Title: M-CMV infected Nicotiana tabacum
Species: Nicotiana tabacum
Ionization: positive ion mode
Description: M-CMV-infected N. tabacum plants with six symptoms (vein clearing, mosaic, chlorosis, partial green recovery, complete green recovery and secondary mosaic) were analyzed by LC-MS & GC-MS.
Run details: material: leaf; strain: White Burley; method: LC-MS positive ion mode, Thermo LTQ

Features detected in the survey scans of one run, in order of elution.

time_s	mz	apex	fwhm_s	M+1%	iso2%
34	560.4	3.3e4	4	-	-
34	629.2	3.2e4	5	-	-
34	611.2	3.2e4	3	-	-
34	688.6	3.2e4	6	-	-
34	363.7	3.2e4	3	-	-
34	501.2	3.1e4	4	-	-
34	403.8	3.1e4	4	-	-
34	400.1	3.1e4	3	-	-
34	509.4	3.0e4	2	51	-
34	804.1	3.0e4	3	-	-
34	556.8	3.0e4	4	-	-
34	276.9	3.0e4	4	-	-
34	443.0	3.0e4	4	-	-
34	796.1	3.0e4	4	-	-
34	274.8	2.9e4	5	-	-
34	361.0	2.9e4	2	-	-
34	600.8	2.8e4	5	-	-
34	497.1	2.8e4	3	-	-
34	664.9	2.6e4	2	-	-
34	685.9	2.5e4	2	-	-
34	460.1	2.5e4	3	-	-
34	760.2	2.5e4	2	-	-
34	801.4	2.5e4	3	-	-
34	697.0	2.5e4	5	-	-
34	452.1	2.5e4	5	-	-
34	252.2	2.4e4	4	-	-
34	419.0	2.3e4	3	-	-
34	461.4	2.3e4	3	-	-
34	622.3	2.3e4	3	-	-
34	392.6	2.3e4	3	-	-
34	468.8	2.3e4	5	-	-
34	495.8	2.2e4	3	-	-
34	947.6	2.2e4	2	-	-
34	696.1	2.1e4	3	-	-
34	483.1	2.1e4	4	-	-
34	835.4	2.1e4	3	-	-
34	142.2	2.0e4	4	-	-
34	866.1	2.0e4	4	-	-
34	977.9	1.9e4	3	-	-
34	725.9	1.9e4	2	-	-
34	454.0	1.9e4	4	-	-
34	631.8	1.9e4	5	-	-
34	824.9	1.9e4	4	-	-
34	885.7	1.8e4	4	-	-
34	391.0	1.8e4	4	-	-
34	533.5	1.7e4	3	-	-
34	754.5	1.6e4	4	-	-
34	653.2	1.6e4	5	-	-
34	968.7	1.6e4	3	-	-
34	654.9	1.5e4	7	-	-
34	903.5	1.5e4	3	-	-
34	848.0	1.5e4	4	-	-
34	708.0	1.3e4	6	-	-
34	345.0	1.3e4	3	-	-
34	304.9	6.0e4	6	-	-
34	587.1	4.9e4	2	-	-
34	515.0	4.6e4	5	-	-
34	444.0	4.4e4	4	-	-
34	602.0	4.2e4	4	-	-
34	445.0	3.9e4	5	-	-
34	350.1	3.6e4	2	-	-
34	364.9	3.4e4	3	-	-
34	713.9	3.3e4	2	-	-
34	735.2	3.2e4	4	-	-
34	216.8	3.1e4	5	-	-
34	246.3	3.0e4	5	-	-
34	531.6	3.0e4	4	-	-
34	711.2	2.8e4	4	-	-
34	674.6	2.8e4	3	-	-
34	768.8	2.7e4	2	-	-
34	857.0	2.6e4	1	-	-
34	623.0	2.5e4	3	-	-
34	638.6	2.5e4	2	-	-
34	503.2	2.5e4	5	-	-
34	254.0	2.5e4	5	-	-
34	502.1	2.4e4	2	-	-
34	574.1	2.4e4	3	-	-
34	694.5	2.4e4	3	-	-
34	816.2	2.3e4	3	-	-
34	758.6	2.3e4	8	-	-
34	594.8	2.3e4	5	-	-
34	525.2	2.2e4	5	-	-
34	523.6	2.2e4	4	-	-
34	438.0	2.1e4	5	-	-
34	774.4	2.1e4	4	-	-
34	288.9	2.1e4	4	-	-
34	875.6	2.0e4	2	-	-
34	998.9	1.9e4	2	-	-
34	932.2	1.9e4	2	-	-
34	859.3	1.9e4	5	-	-
34	615.2	1.6e4	6	-	-
34	873.7	1.6e4	5	-	-
34	919.2	1.5e4	2	-	-
34	987.1	1.5e4	6	-	-
34	548.2	1.5e4	5	-	-
34	618.4	1.4e4	2	-	-
34	241.0	1.4e4	4	-	-
35	550.8	2.6e4	4	-	-
35	608.0	2.0e4	3	-	-
35	627.0	1.6e4	6	-	-
35	187.0	3.6e4	4	-	-
35	687.7	2.2e4	6	-	-
35	581.1	2.0e4	4	-	-
35	738.7	1.8e4	3	-	-
35	817.9	1.7e4	6	-	-
36	284.8	5.8e4	2	-	-
36	317.2	5.3e4	5	-	-
36	298.8	4.2e4	2	-	-
36	300.7	3.2e4	3	-	-
36	650.8	2.4e4	3	-	-
36	566.9	1.9e4	5	-	-
36	300.0	1.7e4	2	-	-
36	438.9	1.7e4	6	-	-
36	721.9	1.5e4	5	-	-
36	351.0	4.7e4	3	26	-
36	172.9	4.4e4	4	-	-
36	450.9	3.4e4	2	-	-
36	437.0	3.0e4	2	-	-
36	453.0	2.7e4	2	-	-
36	325.2	2.4e4	3	-	-
36	523.1	2.2e4	7	-	-
36	353.1	2.1e4	3	-	-
36	690.8	2.0e4	2	53	-
36	570.0	1.7e4	3	-	-
36	86.9	1.7e4	5	-	-
36	732.8	1.6e4	3	-	-
36	369.1	1.5e4	2	-	-
36	518.8	7.4e4	3	47	-
36	520.8	6.0e4	2	41	-
36	602.8	5.0e4	3	57	-
36	534.8	4.2e4	2	35	-
36	434.9	3.8e4	3	-	-
36	688.9	3.7e4	4	46	-
36	686.7	3.4e4	3	-	-
36	734.7	3.2e4	2	-	-
36	604.8	3.2e4	2	-	-
36	702.7	2.9e4	6	-	-
36	572.2	2.3e4	5	-	-
36	818.7	1.8e4	2	-	-
36	810.9	1.6e4	3	-	-
36	779.5	1.4e4	5	-	-
36	981.4	1.4e4	4	-	-
36	809.6	1.4e4	2	-	-
37	323.0	7.1e4	2	20	-
37	406.9	6.4e4	2	-	-
37	420.8	4.9e4	2	-	-
37	574.7	4.4e4	2	30	-
37	337.0	3.8e4	3	-	-
37	504.6	3.2e4	3	-	-
37	588.6	3.1e4	4	-	-
37	772.6	2.6e4	2	57	-
37	856.6	2.1e4	4	-	-
37	389.0	1.9e4	2	-	-
37	624.8	1.8e4	4	-	-
37	408.9	1.7e4	7	-	-
37	606.9	1.5e4	2	-	-
37	492.9	1.5e4	2	-	-
37	940.4	1.4e4	3	-	-
37	878.8	1.4e4	2	-	-
37	577.0	1.4e4	6	-	-
37	808.7	1.3e4	2	-	-
37	656.6	6.5e4	2	-	-
37	490.8	6.0e4	2	-	-
37	658.7	5.2e4	2	-	-
37	740.7	4.9e4	2	39	-
37	742.6	4.4e4	2	-	-
37	504.9	3.7e4	3	-	-
37	826.5	2.7e4	2	-	-
37	908.6	2.3e4	4	69	-
37	472.8	2.0e4	2	-	-
37	590.8	1.7e4	4	-	-
37	640.7	1.7e4	4	-	-
37	745.0	1.6e4	6	-	-
37	757.6	1.6e4	3	-	-
37	893.8	1.5e4	4	-	-
37	938.5	1.3e4	4	-	-
38	964.2	3.6e4	4	55	-
38	824.4	3.0e4	4	62	-
38	594.6	2.7e4	3	-	-
38	696.6	2.6e4	2	-	-
38	746.5	2.4e4	5	-	-
38	586.6	2.2e4	8	-	-
38	756.6	1.9e4	4	-	-
38	930.6	1.7e4	6	-	-
38	108.9	1.3e4	4	-	-
38	526.8	7.1e4	2	-	-
38	358.9	6.8e4	2	-	-
38	191.0	6.6e4	3	-	-
38	275.0	6.6e4	2	-	-
38	464.8	6.2e4	2	-	-
38	632.7	6.1e4	2	-	-
38	882.5	5.8e4	2	-	-
38	548.8	5.7e4	2	-	-
38	716.6	5.6e4	2	-	-
38	442.8	5.4e4	2	-	-
38	878.4	5.4e4	2	-	-
38	962.4	4.8e4	2	-	-
38	714.4	4.8e4	3	-	-
38	510.9	4.8e4	2	-	-
38	964.5	4.4e4	4	45	-
38	528.6	4.4e4	2	22	-
38	634.6	4.3e4	2	-	-
38	802.5	4.1e4	1	-	-
38	800.6	4.0e4	2	-	-
38	884.7	3.8e4	2	-	-
38	297.0	3.7e4	2	-	-
38	798.5	3.5e4	2	-	-
38	466.9	3.2e4	2	-	-
38	753.8	3.2e4	2	-	-
38	625.9	3.1e4	4	-	-
38	778.6	3.1e4	3	77	-
38	718.7	3.1e4	2	-	-
38	669.5	3.0e4	2	57	-
38	678.7	2.9e4	2	-	-
38	585.3	2.9e4	3	-	-
38	754.7	2.7e4	3	-	-
38	715.8	2.6e4	3	-	-
38	444.9	2.4e4	2	-	-
38	968.4	2.4e4	3	-	-
38	886.5	2.4e4	5	-	-
38	426.9	2.4e4	2	-	-
38	966.5	2.3e4	2	-	-
38	864.6	2.3e4	3	77	-
38	211.0	2.2e4	3	-	-
38	948.4	2.1e4	2	-	-
38	838.4	2.0e4	4	-	-
38	830.5	1.9e4	2	-	-
38	846.6	1.9e4	3	-	-
38	675.6	1.7e4	1	-	-
38	946.5	1.7e4	4	-	-
38	918.4	1.6e4	2	-	-
38	578.8	1.5e4	2	-	-
38	823.2	1.5e4	4	-	-
38	720.7	1.4e4	2	-	-
38	914.5	1.4e4	3	-	-
38	694.7	4.6e4	2	-	-
38	380.9	4.6e4	2	-	-
38	258.9	4.4e4	2	-	-
38	706.6	3.3e4	2	-	-
38	870.5	3.1e4	8	43	-
38	704.6	2.9e4	2	-	-
38	956.9	2.6e4	4	55	-
38	790.7	2.5e4	2	70	-
38	884.4	2.4e4	2	-	-
38	752.6	2.3e4	2	-	-
38	585.9	2.1e4	2	-	-
38	829.6	2.1e4	2	-	-
38	580.8	2.0e4	4	-	-
38	832.4	2.0e4	4	-	-
38	876.6	2.0e4	2	-	-
38	840.5	2.0e4	3	82	-
38	921.3	1.9e4	3	93	-
38	854.6	1.9e4	5	-	-
38	831.6	1.7e4	2	-	-
38	928.9	1.7e4	4	-	-
38	749.6	1.6e4	2	-	-
38	578.2	1.6e4	3	-	-
38	925.6	1.4e4	2	82	-
38	869.0	1.4e4	4	-	-
38	344.9	1.3e4	2	-	-
39	618.7	7.5e4	2	30	-
39	199.0	7.0e4	2	-	-
39	282.9	6.4e4	2	-	-
39	219.2	6.2e4	6	-	-
39	784.3	5.6e4	2	48	-
39	608.7	4.7e4	3	-	-
39	524.7	4.7e4	2	-	-
39	100.0	4.5e4	1	-	-
39	868.4	4.4e4	2	-	-
39	536.7	4.0e4	1	-	-
39	522.8	3.6e4	6	-	-
39	189.1	3.6e4	4	-	-
39	792.6	3.5e4	2	59	-
39	516.9	3.1e4	2	-	-
39	870.9	3.0e4	3	44	-
39	764.7	2.6e4	2	-	-
39	942.6	2.5e4	3	-	-
39	828.4	2.4e4	4	-	-
39	620.7	2.3e4	1	-	-
39	857.9	2.3e4	2	-	-
39	848.6	2.2e4	2	-	-
39	770.7	2.1e4	8	-	-
39	571.0	2.1e4	2	-	-
39	862.6	2.0e4	3	-	-
39	514.9	2.0e4	2	-	-
39	833.3	1.9e4	2	-	-
39	428.9	1.9e4	3	-	-
39	872.5	1.9e4	3	-	-
39	432.8	1.8e4	2	-	-
39	663.8	1.8e4	2	-	-
39	820.3	1.8e4	2	-	-
39	904.7	1.7e4	2	-	-
39	787.7	1.7e4	6	-	-
39	662.7	1.6e4	3	-	-
39	897.5	1.6e4	3	-	-
39	775.7	1.6e4	4	-	-
39	583.0	1.6e4	5	-	-
39	745.6	1.6e4	3	-	-
39	698.6	1.5e4	2	-	-
39	954.5	1.5e4	4	-	-
39	911.5	1.5e4	3	-	-
39	975.4	1.5e4	3	-	-
39	613.9	1.5e4	1	-	-
39	898.8	1.4e4	2	-	-
39	665.7	1.4e4	2	-	-
39	581.9	1.3e4	3	-	-
39	122.2	6.5e4	1	-	-
39	210.0	5.5e4	2	-	-
39	263.2	5.4e4	2	22	-
39	223.1	3.9e4	2	-	-
39	144.1	3.4e4	2	-	-
39	173.1	3.2e4	2	-	-
39	583.9	2.9e4	1	-	-
39	301.2	2.6e4	2	-	-
39	877.6	2.3e4	3	-	-
39	863.7	2.1e4	2	-	-
39	600.0	2.1e4	2	-	-
39	385.0	2.1e4	2	-	-
39	637.3	2.0e4	2	-	-
39	434.0	2.0e4	2	-	-
39	855.5	1.9e4	6	-	-
39	399.3	1.8e4	1	-	-
39	901.7	1.8e4	2	-	-
39	986.6	1.7e4	2	-	-
39	961.7	1.7e4	6	-	-
39	222.1	1.7e4	1	-	-
39	951.9	1.6e4	3	-	-
39	493.9	1.5e4	2	-	-
39	494.8	1.5e4	2	-	-
39	504.1	1.5e4	2	-	-
39	416.1	1.5e4	2	-	-
39	562.1	1.4e4	3	-	-
39	913.3	1.4e4	2	-	-
39	995.6	1.4e4	2	-	-
39	523.5	1.4e4	4	-	-
39	649.8	1.3e4	4	-	-
39	172.0	7.4e4	2	-	-
39	267.1	2.1e4	3	-	-
40	249.1	2.4e4	3	-	-
40	391.1	2.1e4	3	-	-
40	258.2	1.4e4	5	-	-
41	335.0	5.8e4	3	30	-
41	338.3	5.4e4	2	-	-
41	307.0	4.6e4	2	-	-
41	283.9	5.6e4	2	-	-
41	367.9	3.8e4	2	-	-
41	334.1	2.8e4	3	-	-
41	86.0	1.8e4	2	-	-
41	233.5	1.6e4	1	-	-
41	289.3	1.5e4	3	-	-
42	332.2	5.3e4	3	-	-
42	152.1	4.9e4	4	-	-
42	220.0	4.7e4	4	-	-
42	213.0	3.3e4	3	-	-
42	331.4	2.6e4	3	-	-
42	328.0	2.4e4	2	-	-
42	97.0	2.1e4	7	-	-
42	366.5	1.9e4	3	-	-
42	141.2	1.3e4	2	-	-
42	181.1	7.5e4	7	-	-
42	176.2	3.6e4	3	-	-
42	127.1	3.2e4	6	-	-
42	246.2	2.7e4	2	-	-
42	183.1	1.9e4	3	-	-
42	214.1	1.8e4	4	-	-
42	221.2	1.6e4	5	-	-
42	342.3	1.6e4	2	-	-
42	283.4	1.4e4	3	-	-
42	300.0	1.3e4	4	-	-
42	180.1	7.2e4	4	-	-
42	166.1	4.6e4	2	-	-
42	177.1	4.3e4	3	-	-
42	153.1	2.9e4	4	-	-
42	159.1	2.3e4	5	-	-
43	222.1	2.9e4	5	-	-
43	192.1	2.6e4	3	-	-
43	261.1	2.2e4	5	-	-
43	129.1	5.4e4	2	-	-
43	243.2	2.4e4	2	-	-
43	298.0	2.0e4	1	-	-
43	254.0	1.9e4	2	-	-
43	235.1	1.5e4	3	-	-
44	100.0	7.3e4	2	-	-
44	373.3	6.8e4	3	-	-
44	146.1	3.1e4	4	-	-
44	247.1	2.7e4	3	-	-
44	82.8	2.3e4	11	-	-
44	256.1	1.7e4	7	-	-
44	455.3	1.5e4	4	33	-
44	191.2	6.0e4	2	-	-
44	161.1	4.4e4	2	-	-
44	280.1	4.1e4	4	21	18
44	111.0	3.3e4	4	-	-
44	110.1	3.3e4	4	-	-
44	337.2	2.4e4	2	-	-
44	218.2	1.7e4	2	-	-
45	360.2	3.8e4	7	-	-
45	252.1	2.0e4	2	-	-
45	340.1	1.3e4	3	-	-
45	224.3	1.3e4	5	-	-
